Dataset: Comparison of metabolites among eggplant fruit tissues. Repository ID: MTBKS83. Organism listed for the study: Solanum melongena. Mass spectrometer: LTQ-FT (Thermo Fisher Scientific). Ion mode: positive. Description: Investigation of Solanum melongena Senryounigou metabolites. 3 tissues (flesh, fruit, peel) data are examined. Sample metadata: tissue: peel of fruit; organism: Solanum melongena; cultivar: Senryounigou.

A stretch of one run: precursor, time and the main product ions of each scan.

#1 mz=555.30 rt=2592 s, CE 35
313.38 | 72 / 314.53 | 3 / 393.33 | 2 / 401.36 | 1 / 537.21 | 100 / 538.33 | 4

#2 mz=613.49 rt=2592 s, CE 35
333.27 | 6 / 335.45 | 15 / 337.44 | 11 / 449.34 | 10 / 489.52 | 14 / 503.48 | 22 / 515.62 | 6 / 517.43 | 7 / 521.55 | 44 / 522.57 | 15 / 529.47 | 8 / 539.54 | 27 / 540.54 | 12 / 543.52 | 10 / 557.43 | 11 / 577.46 | 7 / 595.47 | 100 / 596.56 | 41

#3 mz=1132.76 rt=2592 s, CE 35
665.40 | 2 / 892.31 | 1 / 1043.51 | 5 / 1083.72 | 2 / 1101.50 | 100 / 1102.42 | 6

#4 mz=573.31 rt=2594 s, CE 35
173.11 | 2 / 200.97 | 1 / 275.51 | 2 / 313.37 | 5 / 317.44 | 1 / 409.36 | 1 / 423.34 | 2 / 462.29 | 1 / 484.99 | 2 / 507.52 | 2 / 537.32 | 17 / 538.77 | 1 / 541.03 | 2 / 542.56 | 6 / 543.42 | 1 / 544.12 | 1 / 555.16 | 100 / 562.37 | 1

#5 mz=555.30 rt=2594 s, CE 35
313.35 | 76 / 314.33 | 2 / 393.20 | 1 / 537.17 | 100 / 538.22 | 6

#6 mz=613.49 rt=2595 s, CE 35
241.28 | 8 / 333.33 | 8 / 335.48 | 10 / 337.44 | 11 / 341.57 | 7 / 355.46 | 8 / 449.43 | 7 / 475.16 | 7 / 503.44 | 23 / 504.53 | 11 / 521.50 | 47 / 522.55 | 12 / 539.45 | 27 / 540.59 | 8 / 543.34 | 9 / 557.59 | 9 / 595.49 | 100 / 596.45 | 27

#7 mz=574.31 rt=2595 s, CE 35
173.34 | 1 / 243.02 | 1 / 263.44 | 1 / 313.26 | 5 / 314.48 | 1 / 317.28 | 1 / 318.28 | 2 / 410.39 | 2 / 460.34 | 1 / 499.92 | 1 / 537.24 | 16 / 538.29 | 6 / 555.13 | 100 / 556.23 | 21

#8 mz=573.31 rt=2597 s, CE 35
175.36 | 1 / 187.09 | 1 / 238.69 | 1 / 239.30 | 1 / 261.37 | 2 / 293.41 | 1 / 299.38 | 1 / 313.38 | 10 / 317.32 | 2 / 425.69 | 1 / 499.67 | 1 / 537.28 | 17 / 542.36 | 8 / 543.26 | 4 / 555.16 | 100 / 562.44 | 6 / 564.12 | 1

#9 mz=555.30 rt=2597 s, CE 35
313.33 | 73 / 314.44 | 3 / 317.09 | 1 / 392.93 | 1 / 401.52 | 1 / 537.17 | 100 / 538.31 | 6

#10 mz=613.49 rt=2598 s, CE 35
241.33 | 7 / 335.40 | 12 / 337.51 | 10 / 399.40 | 8 / 475.28 | 8 / 489.26 | 14 / 491.41 | 7 / 503.43 | 24 / 504.41 | 9 / 521.48 | 45 / 522.52 | 19 / 529.47 | 11 / 539.54 | 26 / 540.52 | 10 / 543.38 | 9 / 577.53 | 10 / 595.48 | 100 / 596.59 | 31

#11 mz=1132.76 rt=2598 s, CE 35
665.30 | 2 / 892.38 | 3 / 1043.44 | 5 / 1083.42 | 2 / 1101.42 | 100 / 1102.48 | 5

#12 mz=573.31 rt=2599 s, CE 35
229.37 | 1 / 243.28 | 2 / 261.49 | 4 / 313.32 | 8 / 317.94 | 2 / 393.41 | 1 / 450.79 | 3 / 493.03 | 3 / 499.52 | 2 / 501.19 | 1 / 537.30 | 22 / 540.57 | 1 / 542.67 | 18 / 544.40 | 4 / 545.29 | 1 / 554.57 | 11 / 555.33 | 100 / 562.46 | 3

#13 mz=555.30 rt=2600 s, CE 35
313.33 | 75 / 314.37 | 2 / 401.23 | 1 / 537.23 | 100 / 538.29 | 5

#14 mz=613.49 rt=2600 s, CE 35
213.25 | 7 / 241.32 | 8 / 323.36 | 8 / 335.23 | 15 / 337.34 | 15 / 489.49 | 9 / 503.38 | 25 / 504.35 | 11 / 517.45 | 8 / 521.55 | 46 / 522.48 | 11 / 529.45 | 8 / 531.51 | 7 / 539.50 | 33 / 540.43 | 10 / 557.52 | 7 / 595.49 | 100 / 596.53 | 37

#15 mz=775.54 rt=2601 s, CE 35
299.10 | 12 / 351.46 | 13 / 429.04 | 20 / 461.51 | 12 / 497.42 | 10 / 611.06 | 12 / 612.25 | 10 / 613.53 | 96 / 614.70 | 13 / 626.61 | 18 / 655.41 | 10 / 662.84 | 13 / 679.53 | 20 / 703.40 | 26 / 721.50 | 48 / 739.35 | 68 / 740.24 | 10 / 757.43 | 100

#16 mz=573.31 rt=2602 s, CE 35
203.29 | 1 / 225.44 | 1 / 313.35 | 6 / 314.43 | 2 / 317.26 | 3 / 318.30 | 2 / 337.18 | 2 / 449.89 | 4 / 450.57 | 2 / 515.84 | 1 / 528.47 | 2 / 537.33 | 17 / 542.40 | 10 / 543.16 | 1 / 543.94 | 1 / 554.34 | 6 / 555.19 | 100 / 562.57 | 1

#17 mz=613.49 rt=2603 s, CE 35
261.26 | 7 / 299.37 | 8 / 317.36 | 8 / 333.42 | 11 / 335.36 | 15 / 337.21 | 15 / 399.41 | 7 / 489.51 | 10 / 503.51 | 26 / 521.49 | 36 / 522.54 | 15 / 529.30 | 7 / 531.56 | 7 / 539.53 | 27 / 543.58 | 11 / 577.58 | 8 / 595.44 | 100 / 596.58 | 40

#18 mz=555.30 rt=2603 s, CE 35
313.35 | 67 / 314.42 | 3 / 393.28 | 2 / 401.37 | 2 / 537.16 | 100 / 538.29 | 7

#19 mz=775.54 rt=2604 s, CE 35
267.28 | 15 / 278.58 | 8 / 335.37 | 12 / 345.33 | 8 / 405.31 | 18 / 519.47 | 11 / 611.46 | 10 / 613.42 | 47 / 614.81 | 12 / 634.35 | 12 / 655.51 | 9 / 679.83 | 11 / 703.57 | 10 / 721.17 | 34 / 722.18 | 21 / 738.96 | 31 / 739.62 | 34 / 757.34 | 100

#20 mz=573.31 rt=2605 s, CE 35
188.27 | 2 / 212.51 | 1 / 243.12 | 2 / 261.43 | 6 / 313.32 | 9 / 317.26 | 3 / 318.33 | 2 / 392.52 | 2 / 400.44 | 4 / 409.52 | 1 / 507.97 | 2 / 514.05 | 2 / 537.23 | 14 / 540.71 | 3 / 542.38 | 18 / 543.51 | 18 / 555.19 | 100 / 562.46 | 2

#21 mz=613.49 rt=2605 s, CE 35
335.38 | 11 / 337.38 | 14 / 449.43 | 6 / 451.50 | 7 / 489.46 | 13 / 503.47 | 23 / 504.52 | 8 / 517.47 | 6 / 521.48 | 48 / 522.63 | 11 / 529.54 | 7 / 539.44 | 20 / 540.57 | 10 / 543.52 | 10 / 557.43 | 7 / 577.55 | 8 / 595.53 | 100 / 596.59 | 32

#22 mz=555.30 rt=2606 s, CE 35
313.35 | 80 / 314.38 | 3 / 393.27 | 2 / 401.28 | 1 / 537.22 | 100 / 538.27 | 5

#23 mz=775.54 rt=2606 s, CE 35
405.39 | 23 / 479.35 | 16 / 563.58 | 10 / 569.79 | 10 / 611.43 | 8 / 613.68 | 69 / 614.63 | 7 / 636.94 | 8 / 655.41 | 7 / 664.96 | 8 / 679.71 | 11 / 684.42 | 13 / 697.46 | 10 / 703.55 | 16 / 721.21 | 12 / 730.21 | 9 / 739.45 | 39 / 757.37 | 100

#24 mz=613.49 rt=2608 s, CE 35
323.29 | 7 / 333.35 | 9 / 335.26 | 13 / 337.43 | 11 / 399.40 | 7 / 475.49 | 6 / 489.40 | 16 / 503.39 | 21 / 521.46 | 43 / 522.60 | 13 / 529.57 | 9 / 539.50 | 26 / 540.40 | 9 / 543.49 | 12 / 557.52 | 8 / 577.61 | 10 / 595.53 | 100 / 596.51 | 30

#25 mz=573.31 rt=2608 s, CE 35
169.35 | 2 / 173.04 | 3 / 205.07 | 2 / 215.30 | 2 / 313.46 | 13 / 317.43 | 5 / 468.19 | 2 / 481.71 | 2 / 484.95 | 5 / 493.81 | 2 / 507.94 | 3 / 537.23 | 22 / 541.05 | 2 / 542.57 | 10 / 543.46 | 6 / 555.20 | 100 / 556.41 | 4 / 558.57 | 2

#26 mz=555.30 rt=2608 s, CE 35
313.35 | 72 / 314.42 | 3 / 401.37 | 1 / 537.19 | 100 / 538.14 | 5

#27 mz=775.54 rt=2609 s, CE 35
354.94 | 12 / 377.41 | 11 / 405.39 | 11 / 429.02 | 11 / 461.27 | 19 / 475.37 | 13 / 479.11 | 13 / 488.72 | 19 / 612.34 | 11 / 613.51 | 90 / 614.75 | 12 / 623.28 | 14 / 679.44 | 11 / 721.47 | 70 / 722.49 | 13 / 739.59 | 74 / 740.59 | 15 / 757.49 | 100

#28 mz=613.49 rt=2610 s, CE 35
333.23 | 12 / 335.28 | 12 / 337.31 | 16 / 399.42 | 6 / 475.55 | 7 / 489.46 | 13 / 503.48 | 24 / 517.47 | 6 / 521.47 | 48 / 522.57 | 11 / 529.61 | 8 / 539.45 | 27 / 540.49 | 13 / 543.40 | 6 / 557.50 | 8 / 577.62 | 6 / 595.47 | 100 / 596.56 | 28

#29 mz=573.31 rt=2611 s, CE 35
187.26 | 3 / 239.12 | 3 / 298.69 | 3 / 313.39 | 11 / 317.28 | 3 / 371.20 | 2 / 479.48 | 2 / 517.01 | 3 / 517.70 | 4 / 528.64 | 2 / 537.31 | 21 / 541.80 | 3 / 542.48 | 20 / 543.34 | 3 / 555.11 | 100 / 555.96 | 2 / 556.98 | 2 / 562.70 | 6

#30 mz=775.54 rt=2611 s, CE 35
281.30 | 22 / 324.35 | 13 / 341.18 | 14 / 405.47 | 19 / 461.35 | 14 / 489.52 | 15 / 595.40 | 15 / 613.03 | 13 / 613.64 | 64 / 614.63 | 26 / 637.65 | 12 / 655.59 | 19 / 660.47 | 14 / 697.36 | 46 / 721.57 | 48 / 739.34 | 92 / 740.80 | 27 / 757.44 | 100

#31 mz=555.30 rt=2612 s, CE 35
313.43 | 70 / 314.44 | 3 / 393.38 | 2 / 401.44 | 2 / 537.18 | 100 / 538.29 | 7

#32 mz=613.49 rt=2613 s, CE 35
259.42 | 6 / 333.40 | 7 / 335.25 | 11 / 337.44 | 10 / 489.59 | 10 / 503.48 | 28 / 515.57 | 6 / 517.51 | 7 / 521.50 | 41 / 522.60 | 9 / 529.47 | 9 / 539.45 | 24 / 540.54 | 6 / 543.53 | 8 / 557.49 | 9 / 577.51 | 6 / 595.50 | 100 / 596.52 | 31

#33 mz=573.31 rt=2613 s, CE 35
194.96 | 6 / 231.18 | 4 / 238.93 | 3 / 243.50 | 3 / 271.04 | 2 / 274.48 | 2 / 313.40 | 22 / 317.44 | 11 / 426.11 | 4 / 499.45 | 3 / 518.60 | 5 / 537.30 | 24 / 541.79 | 6 / 542.56 | 25 / 543.40 | 12 / 555.07 | 100 / 556.51 | 6 / 562.46 | 6

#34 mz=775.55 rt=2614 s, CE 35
313.25 | 16 / 335.26 | 11 / 381.14 | 11 / 479.55 | 18 / 488.53 | 17 / 611.52 | 16 / 612.54 | 13 / 613.43 | 100 / 614.57 | 18 / 655.48 | 21 / 697.34 | 26 / 698.02 | 13 / 721.54 | 30 / 739.48 | 97 / 755.65 | 13 / 757.17 | 50 / 757.79 | 30 / 758.71 | 37

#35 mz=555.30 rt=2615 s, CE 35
313.31 | 71 / 314.53 | 3 / 401.33 | 2 / 488.93 | 1 / 537.19 | 100 / 538.36 | 6 / 542.29 | 1

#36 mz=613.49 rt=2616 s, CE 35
333.37 | 9 / 335.39 | 11 / 337.43 | 15 / 397.42 | 6 / 461.32 | 7 / 475.38 | 7 / 489.45 | 12 / 503.31 | 22 / 504.43 | 8 / 521.46 | 42 / 522.53 | 17 / 529.47 | 9 / 539.45 | 29 / 540.52 | 8 / 543.45 | 10 / 557.40 | 10 / 595.53 | 100 / 596.59 | 31

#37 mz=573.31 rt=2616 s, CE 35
217.40 | 4 / 261.29 | 8 / 269.08 | 3 / 313.30 | 10 / 317.29 | 9 / 318.37 | 3 / 372.47 | 4 / 402.37 | 5 / 423.52 | 4 / 443.44 | 5 / 507.10 | 4 / 520.30 | 4 / 528.35 | 3 / 537.01 | 22 / 542.62 | 32 / 543.73 | 7 / 555.11 | 100 / 563.00 | 5

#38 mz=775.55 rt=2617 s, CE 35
281.14 | 19 / 313.48 | 15 / 327.43 | 13 / 370.89 | 30 / 405.37 | 28 / 445.08 | 13 / 479.55 | 17 / 613.55 | 85 / 614.40 | 20 / 649.43 | 14 / 679.60 | 22 / 685.37 | 22 / 697.51 | 22 / 703.63 | 12 / 721.69 | 45 / 739.52 | 51 / 740.63 | 16 / 757.48 | 100

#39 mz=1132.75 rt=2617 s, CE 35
665.25 | 2 / 1043.54 | 3 / 1083.56 | 2 / 1101.44 | 100 / 1102.56 | 4

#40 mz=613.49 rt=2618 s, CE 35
317.37 | 5 / 335.35 | 11 / 337.38 | 9 / 341.35 | 5 / 475.48 | 5 / 489.45 | 8 / 503.49 | 23 / 504.45 | 7 / 517.27 | 10 / 521.50 | 37 / 522.57 | 10 / 529.50 | 7 / 539.43 | 22 / 540.61 | 8 / 543.45 | 10 / 557.45 | 8 / 595.48 | 100 / 596.54 | 27

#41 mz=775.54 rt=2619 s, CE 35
237.21 | 7 / 281.17 | 22 / 303.55 | 6 / 460.89 | 11 / 496.98 | 6 / 503.02 | 9 / 595.82 | 7 / 611.57 | 9 / 613.55 | 60 / 614.66 | 14 / 679.47 | 7 / 697.65 | 12 / 703.64 | 20 / 721.20 | 6 / 721.93 | 10 / 739.48 | 46 / 757.30 | 100 / 758.30 | 10

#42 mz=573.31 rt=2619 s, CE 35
176.17 | 2 / 187.16 | 3 / 261.24 | 4 / 270.54 | 2 / 297.38 | 3 / 313.35 | 7 / 317.34 | 6 / 319.64 | 2 / 392.88 | 4 / 450.32 | 5 / 515.75 | 3 / 520.07 | 3 / 537.29 | 19 / 541.72 | 11 / 542.61 | 15 / 555.02 | 100 / 562.38 | 10 / 563.06 | 4

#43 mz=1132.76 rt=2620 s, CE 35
665.40 | 3 / 892.32 | 2 / 1043.49 | 3 / 1083.81 | 2 / 1101.45 | 100 / 1102.61 | 4

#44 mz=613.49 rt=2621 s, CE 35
241.33 | 6 / 315.41 | 6 / 333.37 | 7 / 335.32 | 8 / 337.40 | 11 / 397.54 | 6 / 475.39 | 7 / 489.58 | 8 / 503.43 | 21 / 521.45 | 29 / 522.58 | 17 / 529.54 | 8 / 539.49 | 21 / 540.47 | 9 / 543.48 | 6 / 557.34 | 6 / 595.45 | 100 / 596.51 | 33

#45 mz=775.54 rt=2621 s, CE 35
243.24 | 10 / 281.16 | 8 / 296.86 | 6 / 331.92 | 6 / 405.20 | 6 / 445.17 | 8 / 479.35 | 13 / 567.56 | 6 / 613.52 | 100 / 623.62 | 6 / 679.43 | 15 / 697.25 | 9 / 703.61 | 19 / 721.53 | 18 / 722.52 | 10 / 739.56 | 31 / 757.31 | 69 / 758.29 | 13

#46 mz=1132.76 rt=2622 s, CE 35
665.27 | 2 / 892.41 | 2 / 1043.60 | 4 / 1083.65 | 3 / 1101.45 | 100 / 1102.43 | 3

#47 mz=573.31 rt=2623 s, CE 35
221.31 | 4 / 313.35 | 7 / 314.44 | 4 / 317.31 | 7 / 324.93 | 3 / 411.55 | 3 / 436.46 | 3 / 462.81 | 4 / 499.64 | 3 / 508.42 | 3 / 537.22 | 19 / 540.37 | 3 / 541.13 | 3 / 542.26 | 11 / 543.03 | 6 / 549.44 | 5 / 555.22 | 100 / 562.53 | 3

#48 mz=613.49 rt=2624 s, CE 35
241.30 | 10 / 333.43 | 8 / 335.36 | 12 / 337.38 | 10 / 489.36 | 16 / 503.50 | 22 / 504.60 | 8 / 517.55 | 8 / 521.53 | 44 / 522.61 | 13 / 529.50 | 8 / 539.43 | 21 / 540.58 | 6 / 543.39 | 9 / 557.58 | 7 / 577.54 | 7 / 595.48 | 100 / 596.49 | 28

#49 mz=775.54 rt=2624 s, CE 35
281.24 | 35 / 335.48 | 12 / 336.33 | 17 / 405.32 | 32 / 479.51 | 18 / 507.48 | 30 / 593.48 | 16 / 611.39 | 29 / 613.64 | 46 / 614.44 | 19 / 623.63 | 14 / 656.46 | 20 / 697.41 | 26 / 703.23 | 16 / 721.53 | 29 / 739.55 | 31 / 757.38 | 100 / 758.38 | 30

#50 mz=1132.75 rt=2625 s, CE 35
665.41 | 4 / 834.22 | 1 / 892.44 | 2 / 1043.57 | 4 / 1083.83 | 1 / 1101.44 | 100 / 1102.40 | 2

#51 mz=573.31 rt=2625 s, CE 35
173.39 | 4 / 261.34 | 4 / 275.55 | 3 / 313.45 | 6 / 317.23 | 7 / 318.39 | 8 / 332.90 | 3 / 342.63 | 2 / 367.26 | 3 / 381.22 | 5 / 519.33 | 3 / 537.28 | 14 / 542.62 | 33 / 544.36 | 4 / 553.33 | 10 / 555.15 | 100 / 562.35 | 7 / 562.98 | 4

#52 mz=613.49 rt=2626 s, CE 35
323.43 | 7 / 335.34 | 13 / 337.45 | 12 / 449.38 | 6 / 489.31 | 12 / 503.40 | 18 / 504.42 | 8 / 517.51 | 8 / 521.41 | 39 / 522.56 | 18 / 529.39 | 8 / 539.52 | 29 / 540.44 | 7 / 543.50 | 11 / 557.55 | 7 / 577.61 | 7 / 595.44 | 100 / 596.52 | 31

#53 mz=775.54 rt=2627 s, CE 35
281.21 | 18 / 369.52 | 9 / 445.04 | 8 / 461.38 | 11 / 479.21 | 10 / 488.56 | 10 / 519.04 | 12 / 611.30 | 9 / 613.46 | 64 / 614.45 | 12 / 662.78 | 10 / 697.31 | 15 / 703.34 | 10 / 721.37 | 24 / 739.48 | 28 / 740.46 | 21 / 757.40 | 100 / 758.48 | 15

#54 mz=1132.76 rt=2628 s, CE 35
665.39 | 4 / 892.20 | 1 / 1043.55 | 4 / 1101.43 | 100 / 1102.65 | 7

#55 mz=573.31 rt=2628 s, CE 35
201.49 | 7 / 313.36 | 26 / 317.37 | 19 / 377.35 | 7 / 449.40 | 11 / 481.54 | 9 / 494.22 | 11 / 499.58 | 6 / 505.54 | 11 / 506.92 | 17 / 508.04 | 11 / 528.89 | 7 / 537.19 | 47 / 540.72 | 16 / 542.53 | 42 / 543.44 | 13 / 555.03 | 100 / 555.70 | 7

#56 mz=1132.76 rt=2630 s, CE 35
665.45 | 3 / 1043.46 | 2 / 1083.54 | 2 / 1101.44 | 100 / 1102.58 | 3

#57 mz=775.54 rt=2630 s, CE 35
281.16 | 14 / 335.45 | 12 / 358.78 | 10 / 369.27 | 11 / 387.35 | 17 / 429.08 | 11 / 444.39 | 10 / 479.31 | 9 / 613.48 | 100 / 614.69 | 12 / 646.54 | 19 / 656.63 | 10 / 679.63 | 14 / 703.57 | 23 / 721.56 | 52 / 739.36 | 23 / 757.30 | 58 / 759.47 | 15

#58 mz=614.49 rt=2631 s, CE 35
333.40 | 6 / 335.45 | 8 / 337.41 | 11 / 475.51 | 7 / 489.55 | 14 / 503.44 | 16 / 504.46 | 6 / 515.57 | 6 / 521.49 | 37 / 522.44 | 10 / 529.53 | 8 / 539.47 | 22 / 543.45 | 7 / 557.30 | 6 / 577.42 | 6 / 595.46 | 100 / 596.51 | 30 / 597.59 | 10

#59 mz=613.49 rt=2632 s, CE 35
335.48 | 13 / 337.35 | 11 / 369.50 | 7 / 449.38 | 7 / 450.41 | 7 / 451.36 | 7 / 475.47 | 9 / 489.47 | 9 / 503.48 | 30 / 504.44 | 7 / 521.49 | 48 / 522.55 | 11 / 529.62 | 12 / 539.56 | 28 / 540.69 | 11 / 577.57 | 7 / 595.50 | 100 / 596.59 | 32

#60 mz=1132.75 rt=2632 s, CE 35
665.44 | 2 / 1043.55 | 4 / 1083.49 | 2 / 1101.48 | 100 / 1102.47 | 4

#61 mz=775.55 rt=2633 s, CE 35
341.36 | 23 / 370.81 | 22 / 389.71 | 21 / 461.20 | 28 / 479.22 | 21 / 497.46 | 31 / 595.65 | 22 / 613.47 | 82 / 614.60 | 42 / 655.77 | 21 / 663.41 | 26 / 703.36 | 21 / 721.58 | 26 / 739.26 | 44 / 740.03 | 27 / 740.65 | 22 / 757.24 | 100 / 758.34 | 18

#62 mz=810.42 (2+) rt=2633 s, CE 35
666.06 | 29 / 666.93 | 10 / 680.01 | 100 / 680.96 | 15 / 722.59 | 27 / 736.37 | 99 / 737.11 | 98 / 787.91 | 23 / 788.65 | 20 / 793.31 | 13 / 794.10 | 11 / 1065.57 | 21 / 1066.53 | 7 / 1164.58 | 27 / 1165.59 | 18 / 1166.60 | 7 / 1221.67 | 17 / 1222.56 | 9

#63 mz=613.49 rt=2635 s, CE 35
333.37 | 8 / 335.42 | 12 / 337.45 | 9 / 365.50 | 7 / 397.69 | 8 / 399.41 | 7 / 475.60 | 10 / 489.43 | 12 / 503.42 | 25 / 504.39 | 9 / 515.46 | 8 / 521.49 | 36 / 522.51 | 15 / 539.49 | 31 / 540.58 | 9 / 577.55 | 8 / 595.55 | 100 / 596.62 | 34

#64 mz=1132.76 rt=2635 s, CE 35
665.34 | 4 / 892.40 | 1 / 1043.45 | 3 / 1083.73 | 2 / 1101.40 | 100 / 1102.50 | 8

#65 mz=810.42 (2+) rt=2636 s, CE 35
665.82 | 15 / 666.54 | 13 / 680.07 | 91 / 681.07 | 24 / 722.37 | 16 / 722.98 | 8 / 727.71 | 9 / 736.37 | 78 / 737.11 | 100 / 788.15 | 15 / 789.20 | 9 / 994.48 | 8 / 1065.55 | 11 / 1066.59 | 9 / 1164.54 | 29 / 1165.51 | 20 / 1221.61 | 14 / 1222.60 | 14

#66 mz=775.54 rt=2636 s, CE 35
281.08 | 32 / 298.84 | 7 / 341.35 | 10 / 405.48 | 19 / 423.34 | 19 / 444.94 | 15 / 461.26 | 8 / 465.71 | 16 / 503.40 | 7 / 611.38 | 17 / 613.52 | 28 / 697.26 | 16 / 700.93 | 9 / 721.59 | 11 / 739.52 | 65 / 740.74 | 19 / 755.61 | 7 / 757.40 | 100

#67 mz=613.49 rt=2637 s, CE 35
335.28 | 16 / 337.42 | 9 / 369.43 | 8 / 411.22 | 8 / 451.40 | 9 / 475.41 | 11 / 489.51 | 9 / 503.46 | 27 / 517.55 | 8 / 521.51 | 32 / 522.50 | 16 / 529.38 | 9 / 539.51 | 30 / 540.66 | 13 / 543.46 | 16 / 557.54 | 10 / 595.49 | 100 / 596.48 | 44

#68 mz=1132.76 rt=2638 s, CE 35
665.36 | 4 / 1043.35 | 4 / 1083.56 | 3 / 1101.45 | 100 / 1102.42 | 5

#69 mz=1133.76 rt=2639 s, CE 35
665.37 | 1 / 1043.48 | 3 / 1044.51 | 3 / 1101.47 | 100 / 1102.49 | 41

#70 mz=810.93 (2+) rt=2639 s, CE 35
308.33 | 5 / 665.81 | 16 / 666.57 | 12 / 680.06 | 63 / 681.04 | 14 / 722.64 | 17 / 727.57 | 6 / 736.63 | 100 / 737.56 | 17 / 788.11 | 20 / 789.18 | 6 / 994.41 | 5 / 1065.54 | 14 / 1164.53 | 24 / 1165.56 | 13 / 1166.55 | 5 / 1221.62 | 10 / 1222.61 | 7

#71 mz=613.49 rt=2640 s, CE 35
215.30 | 7 / 227.17 | 9 / 333.27 | 15 / 335.50 | 13 / 337.35 | 14 / 450.40 | 8 / 489.25 | 14 / 503.53 | 23 / 515.44 | 8 / 521.52 | 51 / 522.53 | 17 / 539.49 | 30 / 543.54 | 13 / 555.46 | 8 / 557.58 | 12 / 577.49 | 11 / 595.43 | 100 / 596.62 | 38

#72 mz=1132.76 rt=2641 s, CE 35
665.43 | 3 / 892.32 | 3 / 1043.48 | 2 / 1083.75 | 2 / 1101.44 | 100 / 1102.46 | 5

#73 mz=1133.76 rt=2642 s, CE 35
666.41 | 1 / 1043.48 | 1 / 1044.45 | 2 / 1083.68 | 2 / 1101.50 | 100 / 1102.46 | 45

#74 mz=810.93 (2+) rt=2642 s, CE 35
666.20 | 17 / 667.12 | 4 / 680.08 | 62 / 681.02 | 12 / 722.59 | 17 / 723.47 | 5 / 727.60 | 6 / 736.67 | 100 / 737.67 | 16 / 788.08 | 17 / 793.69 | 7 / 994.48 | 5 / 1065.53 | 10 / 1066.54 | 5 / 1164.50 | 19 / 1165.56 | 10 / 1221.52 | 10 / 1222.60 | 8
